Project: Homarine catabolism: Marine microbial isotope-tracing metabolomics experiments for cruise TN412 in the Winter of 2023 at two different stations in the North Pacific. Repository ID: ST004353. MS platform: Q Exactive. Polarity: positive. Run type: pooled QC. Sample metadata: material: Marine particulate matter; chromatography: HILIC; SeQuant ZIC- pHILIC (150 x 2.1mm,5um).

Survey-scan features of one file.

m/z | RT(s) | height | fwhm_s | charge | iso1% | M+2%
281.909 | 581 | 3.8e4 | 26 | - | - | -
341.831 | 581 | 3.3e4 | 21 | - | - | -
145.050 | 581 | 3.0e4 | 6 | - | - | -
152.071 | 582 | 2.2e5 | 22 | - | - | -
158.118 | 582 | 1.6e5 | 13 | - | - | -
113.109 | 582 | 1.1e5 | 8 | - | - | -
315.833 | 582 | 5.0e4 | 22 | - | - | -
117.068 | 582 | 4.2e4 | 11 | - | - | -
222.112 | 582 | 3.8e4 | 33 | - | - | -
121.088 | 582 | 3.4e4 | 9 | - | - | -
583.575 | 582 | 3.0e4 | 5 | - | - | -
151.098 | 583 | 3.5e5 | 6 | - | - | -
136.087 | 583 | 3.3e5 | 4 | - | - | -
149.082 | 583 | 2.8e5 | 4 | - | - | -
126.066 | 583 | 2.7e5 | 4 | - | - | -
138.066 | 583 | 1.9e5 | 4 | - | - | -
102.067 | 583 | 1.9e5 | 4 | - | - | -
152.082 | 583 | 1.7e5 | 5 | - | - | -
117.066 | 583 | 1.7e5 | 4 | - | - | -
166.098 | 583 | 1.6e5 | 4 | - | - | -
175.098 | 583 | 1.6e5 | 7 | - | - | -
208.119 | 583 | 1.5e5 | 5 | - | - | -
178.108 | 583 | 1.5e5 | 4 | - | - | -
202.109 | 583 | 1.4e5 | 5 | - | - | -
109.076 | 583 | 1.3e5 | 4 | - | - | -
128.082 | 583 | 1.3e5 | 5 | - | - | -
165.114 | 583 | 1.2e5 | 4 | - | - | -
114.066 | 583 | 1.2e5 | 4 | - | - | -
176.093 | 583 | 1.2e5 | 4 | - | - | -
111.092 | 583 | 1.2e5 | 5 | - | - | -
108.056 | 583 | 1.1e5 | 4 | - | - | -
138.103 | 583 | 1.0e5 | 5 | - | - | -
138.077 | 583 | 9.9e4 | 5 | - | - | -
195.088 | 583 | 9.8e4 | 4 | - | - | -
148.087 | 583 | 9.4e4 | 8 | - | - | -
115.087 | 583 | 8.7e4 | 5 | - | - | -
134.071 | 583 | 8.2e4 | 7 | - | - | -
81.045 | 583 | 8.2e4 | 41 | - | - | -
145.097 | 583 | 8.1e4 | 9 | - | - | -
236.114 | 583 | 8.1e4 | 6 | - | - | -
121.032 | 583 | 8.0e4 | 13 | - | - | -
123.056 | 583 | 7.9e4 | 5 | - | - | -
93.045 | 583 | 6.4e4 | 13 | - | - | -
99.092 | 583 | 5.9e4 | 7 | - | - | -
120.056 | 583 | 5.4e4 | 6 | - | - | -
107.061 | 583 | 5.4e4 | 6 | - | - | -
84.064 | 583 | 4.9e4 | 7 | - | - | -
114.055 | 583 | 3.9e4 | 9 | - | - | -
186.124 | 583 | 3.9e4 | 4 | - | - | -
121.081 | 583 | 3.8e4 | 12 | - | - | -
206.140 | 583 | 3.8e4 | 3 | - | - | -
414.197 | 583 | 2.9e4 | 9 | - | - | -
121.040 | 583 | 8.2e4 | 11 | - | - | -
225.982 | 584 | 1.9e5 | 39 | - | - | -
366.051 | 584 | 1.0e5 | 12 | - | - | -
122.085 | 585 | 2.1e5 | 12 | - | - | -
194.118 | 585 | 1.2e5 | 86 | - | - | -
283.906 | 585 | 6.9e4 | 30 | - | - | -
284.099 | 585 | 5.2e4 | 14 | - | - | -
202.967 | 585 | 5.0e4 | 37 | - | - | -
402.712 | 585 | 3.2e4 | 26 | - | - | -
225.079 | 586 | 4.6e4 | 15 | - | - | -
242.880 | 586 | 4.5e4 | 31 | - | - | -
112.175 | 586 | 3.8e4 | 17 | - | - | -
124.898 | 587 | 6.4e4 | 13 | - | - | -
288.862 | 587 | 3.7e4 | 21 | - | - | -
186.113 | 588 | 4.6e4 | 22 | - | - | -
143.082 | 589 | 2.3e5 | 12 | - | - | -
185.920 | 589 | 3.6e4 | 19 | - | - | -
226.108 | 590 | 5.2e4 | 21 | - | - | -
121.958 | 590 | 4.4e4 | 38 | - | - | -
355.017 | 590 | 3.0e4 | 18 | - | - | -
244.944 | 591 | 4.4e4 | 10 | - | - | -
102.067 | 592 | 3.5e5 | 4 | - | - | -
94.046 | 592 | 3.1e5 | 35 | - | - | -
137.082 | 592 | 2.5e5 | 4 | - | - | -
123.067 | 592 | 2.1e5 | 4 | - | - | -
151.098 | 592 | 1.9e5 | 5 | - | - | -
136.087 | 592 | 1.9e5 | 4 | - | - | -
117.066 | 592 | 1.9e5 | 4 | - | - | -
126.066 | 592 | 1.8e5 | 4 | - | - | -
154.098 | 592 | 1.4e5 | 5 | - | - | -
89.071 | 592 | 1.3e5 | 4 | - | - | -
208.119 | 592 | 1.1e5 | 4 | - | - | -
128.082 | 592 | 1.0e5 | 4 | - | - | -
152.082 | 592 | 9.6e4 | 4 | - | - | -
163.098 | 592 | 9.5e4 | 4 | - | - | -
139.098 | 592 | 9.2e4 | 6 | - | - | -
138.066 | 592 | 9.1e4 | 4 | - | - | -
87.092 | 592 | 8.6e4 | 4 | - | - | -
202.108 | 592 | 8.1e4 | 3 | - | - | -
198.089 | 592 | 6.0e4 | 11 | - | - | -
144.077 | 592 | 5.4e4 | 15 | - | - | -
353.936 | 592 | 4.6e4 | 24 | - | - | -
103.051 | 592 | 3.8e4 | 22 | - | - | -
84.045 | 592 | 3.3e4 | 6 | - | - | -
114.055 | 592 | 3.2e4 | 6 | - | - | -
198.185 | 593 | 5.5e4 | 27 | - | - | -
357.015 | 593 | 3.5e4 | 13 | - | - | -
141.113 | 593 | 2.9e4 | 28 | - | - | -
234.077 | 594 | 3.1e5 | 33 | - | - | -
154.072 | 594 | 2.2e5 | 9 | - | - | -
354.051 | 594 | 2.1e5 | 27 | - | - | -
166.065 | 594 | 1.5e5 | 38 | - | - | -
144.102 | 594 | 1.4e5 | 12 | 1 | 15 | -
272.970 | 594 | 1.4e5 | 28 | - | - | -
399.109 | 594 | 5.4e4 | 15 | - | - | -
242.947 | 594 | 3.7e4 | 20 | - | - | -
142.052 | 595 | 9.8e4 | 30 | - | - | -
416.178 | 595 | 9.3e4 | 15 | - | - | -
143.049 | 595 | 9.1e4 | 21 | - | - | -
257.153 | 595 | 4.3e4 | 28 | - | - | -
368.098 | 595 | 4.0e4 | 13 | - | - | -
341.104 | 595 | 6.9e4 | 23 | - | - | -
226.180 | 595 | 3.0e4 | 36 | - | - | -
100.025 | 597 | 2.2e5 | 45 | - | - | -
179.074 | 597 | 5.3e4 | 13 | - | - | -
112.051 | 597 | 3.7e4 | 6 | - | - | -
60.058 | 597 | 3.3e4 | 16 | - | - | -
120.066 | 597 | 3.2e4 | 18 | - | - | -
109.081 | 597 | 7.1e4 | 12 | - | - | -
183.029 | 597 | 6.4e4 | 18 | - | - | -
128.954 | 597 | 6.2e4 | 7 | - | - | -
313.000 | 597 | 3.9e4 | 17 | - | - | -
137.082 | 598 | 2.8e5 | 5 | - | - | -
141.000 | 598 | 2.8e5 | 59 | - | - | -
101.071 | 598 | 2.0e5 | 6 | - | - | -
123.067 | 598 | 1.9e5 | 7 | - | - | -
179.093 | 598 | 1.8e5 | 12 | - | - | -
275.091 | 598 | 1.5e5 | 19 | - | - | -
97.992 | 598 | 1.4e5 | 45 | - | - | -
126.066 | 598 | 1.4e5 | 6 | - | - | -
122.007 | 598 | 1.4e5 | 17 | - | - | -
312.041 | 598 | 1.2e5 | 28 | - | - | -
102.067 | 598 | 9.4e4 | 6 | - | - | -
156.077 | 598 | 8.7e4 | 6 | - | - | -
165.077 | 598 | 8.3e4 | 5 | - | - | -
175.098 | 598 | 8.3e4 | 5 | - | - | -
128.082 | 598 | 7.8e4 | 5 | - | - | -
100.051 | 598 | 6.4e4 | 6 | - | - | -
274.057 | 598 | 6.3e4 | 12 | - | - | -
161.082 | 598 | 6.3e4 | 7 | - | - | -
225.021 | 598 | 6.1e4 | 19 | - | - | -
140.004 | 598 | 5.9e4 | 17 | - | - | -
134.071 | 598 | 5.5e4 | 7 | - | - | -
120.972 | 598 | 5.4e4 | 12 | - | - | -
145.097 | 598 | 4.8e4 | 5 | - | - | -
126.103 | 598 | 4.5e4 | 15 | - | - | -
158.015 | 598 | 4.0e4 | 19 | - | - | -
177.058 | 598 | 3.9e4 | 9 | - | - | -
101.026 | 598 | 3.8e4 | 31 | - | - | -
294.952 | 598 | 3.6e4 | 11 | - | - | -
172.097 | 598 | 3.5e4 | 22 | - | - | -
142.055 | 598 | 3.3e4 | 30 | - | - | -
123.117 | 598 | 3.1e4 | 19 | - | - | -
186.944 | 598 | 3.0e4 | 12 | - | - | -
89.060 | 598 | 2.9e4 | 9 | - | - | -
155.982 | 598 | 2.8e4 | 18 | - | - | -
243.135 | 598 | 2.8e4 | 7 | - | - | -
110.072 | 599 | 3.1e5 | 6 | - | - | -
97.076 | 599 | 2.7e5 | 6 | - | - | -
140.082 | 599 | 2.2e5 | 7 | - | - | -
136.087 | 599 | 1.5e5 | 7 | - | - | -
151.098 | 599 | 1.5e5 | 4 | - | - | -
149.082 | 599 | 1.3e5 | 6 | - | - | -
154.098 | 599 | 1.3e5 | 5 | - | - | -
99.067 | 599 | 1.1e5 | 8 | - | - | -
165.067 | 599 | 1.1e5 | 19 | 1 | 17 | -
138.066 | 599 | 1.1e5 | 5 | - | - | -
163.098 | 599 | 1.1e5 | 5 | - | - | -
208.119 | 599 | 9.1e4 | 5 | - | - | -
155.093 | 599 | 8.7e4 | 5 | - | - | -
167.093 | 599 | 8.7e4 | 5 | - | - | -
181.109 | 599 | 8.6e4 | 7 | - | - | -
194.104 | 599 | 8.5e4 | 6 | - | - | -
152.082 | 599 | 8.2e4 | 7 | - | - | -
202.109 | 599 | 7.4e4 | 5 | - | - | -
153.077 | 599 | 7.0e4 | 8 | - | - | -
108.056 | 599 | 6.9e4 | 7 | - | - | -
206.104 | 599 | 6.2e4 | 8 | - | - | -
195.088 | 599 | 6.2e4 | 5 | - | - | -
173.082 | 599 | 5.4e4 | 7 | - | - | -
148.087 | 599 | 4.6e4 | 8 | - | - | -
204.124 | 599 | 4.6e4 | 10 | - | - | -
123.056 | 599 | 4.2e4 | 10 | - | - | -
318.112 | 599 | 3.6e4 | 32 | - | - | -
269.011 | 599 | 3.4e4 | 20 | - | - | -
187.098 | 599 | 3.4e4 | 6 | - | - | -
246.134 | 599 | 3.0e4 | 11 | - | - | -
126.041 | 599 | 2.8e4 | 47 | - | - | -
182.094 | 600 | 1.1e5 | 15 | - | - | -
152.074 | 600 | 7.0e4 | 10 | - | - | -
172.133 | 600 | 4.3e4 | 21 | - | - | -
98.985 | 600 | 3.1e4 | 55 | - | - | -
235.081 | 600 | 3.0e4 | 24 | - | - | -
343.295 | 600 | 2.9e4 | 58 | - | - | -
181.031 | 601 | 2.3e5 | 17 | - | - | -
161.063 | 601 | 1.6e5 | 11 | - | - | -
134.081 | 601 | 7.1e4 | 20 | - | - | -
239.021 | 601 | 5.7e4 | 21 | - | - | -
354.099 | 601 | 5.0e4 | 23 | - | - | -
237.987 | 601 | 4.3e4 | 14 | - | - | -
191.111 | 601 | 4.2e4 | 24 | - | - | -
102.022 | 601 | 3.9e4 | 39 | - | - | -
94.547 | 601 | 2.9e4 | 14 | - | - | -
118.123 | 601 | 2.8e4 | 40 | - | - | -
146.081 | 602 | 8.8e4 | 15 | - | - | -
83.015 | 602 | 5.5e4 | 45 | - | - | -
250.051 | 602 | 4.9e4 | 25 | - | - | -
199.042 | 602 | 3.9e4 | 21 | - | - | -
135.067 | 602 | 3.3e4 | 15 | - | - | -
185.077 | 602 | 2.8e4 | 16 | - | - | -
84.012 | 603 | 7.6e4 | 44 | - | - | -
241.019 | 603 | 3.7e4 | 11 | - | - | -
118.035 | 603 | 3.3e4 | 6 | - | - | -
108.081 | 604 | 3.2e4 | 23 | - | - | -
143.049 | 605 | 9.8e4 | 21 | - | - | -
240.022 | 605 | 3.4e4 | 19 | - | - | -
165.067 | 606 | 9.4e4 | 18 | - | - | -
338.056 | 606 | 3.9e4 | 28 | - | - | -
282.030 | 606 | 3.4e4 | 9 | - | - | -
166.086 | 607 | 2.5e5 | 11 | 1 | 13 | -
277.089 | 607 | 1.8e5 | 12 | - | - | -
166.046 | 607 | 1.5e5 | 78 | - | - | -
198.997 | 607 | 6.7e4 | 7 | - | - | -
127.073 | 607 | 6.4e4 | 15 | - | - | -
115.123 | 607 | 5.9e4 | 44 | - | - | -
245.186 | 607 | 4.0e4 | 13 | - | - | -
255.107 | 607 | 3.6e4 | 13 | - | - | -
138.974 | 607 | 3.5e4 | 10 | - | - | -
107.086 | 607 | 2.9e4 | 39 | - | - | -
143.082 | 608 | 3.0e5 | 12 | - | - | -
133.099 | 608 | 1.4e5 | 12 | - | - | -
95.050 | 608 | 9.5e4 | 26 | - | - | -
297.049 | 608 | 5.7e4 | 31 | - | - | -
392.288 | 608 | 4.6e4 | 19 | - | - | -
187.144 | 608 | 3.6e4 | 113 | - | - | -
80.948 | 609 | 5.0e4 | 19 | - | - | -
272.134 | 609 | 4.7e4 | 12 | - | - | -
200.994 | 609 | 4.3e4 | 6 | - | - | -
216.095 | 609 | 5.0e4 | 14 | - | - | -
126.092 | 609 | 3.2e4 | 30 | - | - | -
113.109 | 610 | 1.2e5 | 9 | - | - | -
94.546 | 610 | 5.0e4 | 36 | - | - | -
203.053 | 610 | 4.9e4 | 10 | - | - | -
82.946 | 610 | 2.8e4 | 8 | - | - | -
151.042 | 611 | 7.7e4 | 13 | - | - | -
165.071 | 611 | 5.6e4 | 15 | - | - | -
61.040 | 612 | 2.6e5 | 39 | - | - | -
198.965 | 612 | 6.0e4 | 19 | - | - | -
109.102 | 612 | 2.8e4 | 15 | - | - | -
95.050 | 613 | 9.1e4 | 6 | - | - | -
203.043 | 613 | 5.4e4 | 20 | - | - | -
241.003 | 613 | 4.5e4 | 24 | - | - | -
182.081 | 614 | 2.0e5 | 20 | - | - | -
165.055 | 614 | 5.9e4 | 16 | - | - | -
292.023 | 614 | 4.1e4 | 16 | - | - | -
226.053 | 614 | 2.8e4 | 36 | - | - | -
102.067 | 615 | 3.0e5 | 4 | - | - | -
97.076 | 615 | 2.9e5 | 4 | - | - | -
140.082 | 615 | 2.6e5 | 4 | - | - | -
75.056 | 615 | 2.6e5 | 71 | - | - | -
137.082 | 615 | 2.2e5 | 4 | - | - | -
123.067 | 615 | 1.5e5 | 4 | - | - | -
85.077 | 615 | 1.4e5 | 6 | - | - | -
126.066 | 615 | 1.4e5 | 4 | - | - | -
151.098 | 615 | 1.3e5 | 9 | - | - | -
136.087 | 615 | 1.2e5 | 4 | - | - | -
117.066 | 615 | 1.1e5 | 4 | - | - | -
100.040 | 615 | 9.5e4 | 9 | - | - | -
100.051 | 615 | 9.0e4 | 6 | - | - | -
138.066 | 615 | 8.8e4 | 4 | - | - | -
89.071 | 615 | 8.5e4 | 4 | - | - | -
149.082 | 615 | 8.3e4 | 4 | - | - | -
139.018 | 615 | 7.9e4 | 18 | - | - | -
81.045 | 615 | 7.6e4 | 273 | - | - | -
87.056 | 615 | 6.9e4 | 24 | - | - | -
108.056 | 615 | 6.4e4 | 4 | - | - | -
195.088 | 615 | 4.9e4 | 6 | - | - | -
200.962 | 615 | 4.8e4 | 18 | - | - | -
71.061 | 615 | 4.4e4 | 3 | - | - | -
69.045 | 615 | 3.6e4 | 9 | - | - | -
292.888 | 615 | 3.5e4 | 14 | - | - | -
180.087 | 615 | 3.2e4 | 9 | - | - | -
311.068 | 615 | 3.0e4 | 17 | - | - | -
716.026 | 615 | 2.9e4 | 15 | - | - | -
84.045 | 615 | 2.8e4 | 13 | - | - | -
136.076 | 616 | 8.7e4 | 17 | - | - | -
160.023 | 616 | 3.2e4 | 52 | - | - | -
148.043 | 618 | 4.7e4 | 9 | - | - | -
290.269 | 618 | 3.1e4 | 16 | - | - | -
60.058 | 618 | 3.0e4 | 17 | - | - | -
294.885 | 619 | 5.7e4 | 20 | - | - | -
188.092 | 619 | 5.1e4 | 9 | - | - | -
163.075 | 619 | 3.3e4 | 72 | - | - | -
289.929 | 620 | 7.4e4 | 26 | - | - | -
287.932 | 620 | 4.2e4 | 24 | - | - | -
296.882 | 620 | 3.8e4 | 19 | - | - | -
157.939 | 620 | 3.7e4 | 30 | - | - | -
720.019 | 620 | 3.3e4 | 8 | - | - | -
113.109 | 620 | 1.2e5 | 8 | - | - | -
213.094 | 620 | 7.4e4 | 46 | - | - | -
176.128 | 620 | 6.3e4 | 15 | - | - | -
206.139 | 620 | 4.9e4 | 19 | - | - | -
168.069 | 622 | 3.9e4 | 37 | - | - | -
150.027 | 622 | 3.2e4 | 28 | - | - | -
94.046 | 622 | 3.1e5 | 7 | - | - | -
313.814 | 622 | 3.1e4 | 6 | - | - | -
138.047 | 623 | 1.1e5 | 13 | - | - | -
168.052 | 623 | 7.0e4 | 11 | - | - | -
291.926 | 623 | 5.3e4 | 23 | - | - | -
233.124 | 623 | 4.6e4 | 11 | - | - | -
105.045 | 623 | 3.6e4 | 112 | - | - | -
63.027 | 624 | 1.8e5 | 11 | - | - | -
189.123 | 624 | 3.0e4 | 38 | - | - | -
136.047 | 625 | 2.4e5 | 12 | - | - | -
95.050 | 625 | 8.8e4 | 32 | - | - | -
153.139 | 625 | 3.5e4 | 16 | - | - | -
73.029 | 625 | 3.2e4 | 14 | - | - | -
140.107 | 625 | 3.0e4 | 7 | - | - | -
199.181 | 625 | 3.0e4 | 47 | - | - | -
61.011 | 625 | 2.8e4 | 9 | - | - | -
163.092 | 626 | 1.1e5 | 11 | - | - | -
151.083 | 626 | 6.6e4 | 11 | - | - | -
138.057 | 626 | 5.9e4 | 9 | - | - | -
128.057 | 626 | 5.8e4 | 11 | - | - | -
166.103 | 626 | 3.3e4 | 9 | - | - | -
169.106 | 627 | 1.5e5 | 11 | - | - | -
167.106 | 627 | 1.0e5 | 11 | - | - | -
174.113 | 627 | 6.5e4 | 18 | - | - | -
168.103 | 627 | 4.8e4 | 9 | - | - | -
161.092 | 627 | 4.8e4 | 15 | - | - | -
77.039 | 627 | 4.1e4 | 36 | - | - | -
144.065 | 627 | 2.9e4 | 9 | - | - | -
191.074 | 628 | 6.6e4 | 10 | - | - | -
168.109 | 628 | 5.7e4 | 10 | - | - | -
111.117 | 628 | 3.0e4 | 37 | - | - | -
96.045 | 628 | 2.9e4 | 9 | - | - | -
160.133 | 629 | 1.5e5 | 11 | - | - | -
113.109 | 629 | 1.2e5 | 6 | - | - | -
178.123 | 630 | 9.7e4 | 33 | - | - | -
248.170 | 630 | 3.8e4 | 12 | - | - | -
271.129 | 631 | 1.4e5 | 12 | - | - | -
146.058 | 632 | 6.3e4 | 8 | - | - | -
148.097 | 632 | 4.8e4 | 10 | - | - | -
392.288 | 632 | 3.7e4 | 27 | - | - | -
182.059 | 632 | 3.7e4 | 8 | - | - | -
95.024 | 633 | 6.6e4 | 84 | - | - | -
112.062 | 633 | 3.2e4 | 6 | - | - | -
213.094 | 635 | 6.6e4 | 16 | - | - | -
130.063 | 635 | 4.3e4 | 11 | - | - | -
210.058 | 635 | 2.9e4 | 21 | - | - | -
114.092 | 636 | 3.1e5 | 8 | - | - | -
113.109 | 636 | 1.0e5 | 17 | - | - | -
237.146 | 636 | 5.4e4 | 15 | - | - | -
157.026 | 636 | 3.7e4 | 7 | - | - | -
189.076 | 640 | 1.3e5 | 8 | - | - | -
193.089 | 640 | 7.4e4 | 12 | - | - | -
131.070 | 640 | 3.1e4 | 6 | - | - | -
223.063 | 643 | 8.4e4 | 11 | - | - | -
122.071 | 644 | 3.5e5 | 4 | - | - | -
123.067 | 644 | 2.7e5 | 4 | - | - | -
117.066 | 644 | 2.5e5 | 3 | - | - | -
113.071 | 644 | 2.4e5 | 4 | - | - | -
85.077 | 644 | 2.2e5 | 4 | - | - | -
136.087 | 644 | 2.2e5 | 4 | - | - | -
126.066 | 644 | 2.2e5 | 7 | - | - | -
95.061 | 644 | 2.1e5 | 4 | - | - | -
149.082 | 644 | 1.8e5 | 5 | - | - | -
125.071 | 644 | 1.8e5 | 4 | - | - | -
152.082 | 644 | 1.6e5 | 6 | - | - | -
164.093 | 644 | 1.5e5 | 3 | - | - | -
165.077 | 644 | 1.4e5 | 5 | - | - | -
100.051 | 644 | 1.4e5 | 7 | - | - | -
138.066 | 644 | 1.3e5 | 4 | - | - | -
166.098 | 644 | 1.3e5 | 8 | - | - | -
89.071 | 644 | 1.3e5 | 4 | - | - | -
156.077 | 644 | 1.3e5 | 4 | - | - | -
127.087 | 644 | 1.3e5 | 6 | - | - | -
87.092 | 644 | 1.2e5 | 4 | - | - | -
165.114 | 644 | 1.2e5 | 4 | - | - | -
114.066 | 644 | 1.1e5 | 6 | - | - | -
220.119 | 644 | 1.1e5 | 6 | - | - | -
108.056 | 644 | 1.1e5 | 4 | - | - | -
111.092 | 644 | 1.1e5 | 5 | - | - | -
202.109 | 644 | 1.0e5 | 6 | - | - | -
153.077 | 644 | 9.4e4 | 4 | - | - | -
100.040 | 644 | 9.3e4 | 4 | - | - | -
143.082 | 644 | 8.5e4 | 4 | - | - | -
109.076 | 644 | 8.2e4 | 5 | - | - | -
142.061 | 644 | 7.7e4 | 5 | - | - | -
103.087 | 644 | 7.4e4 | 7 | - | - | -
99.092 | 644 | 6.2e4 | 4 | - | - | -
182.093 | 644 | 6.1e4 | 6 | - | - | -
204.124 | 644 | 6.1e4 | 3 | - | - | -
234.135 | 644 | 4.3e4 | 4 | - | - | -
69.045 | 644 | 4.3e4 | 5 | - | - | -
96.056 | 644 | 4.2e4 | 14 | - | - | -
60.058 | 644 | 3.8e4 | 8 | - | - | -
88.051 | 644 | 3.1e4 | 7 | - | - | -
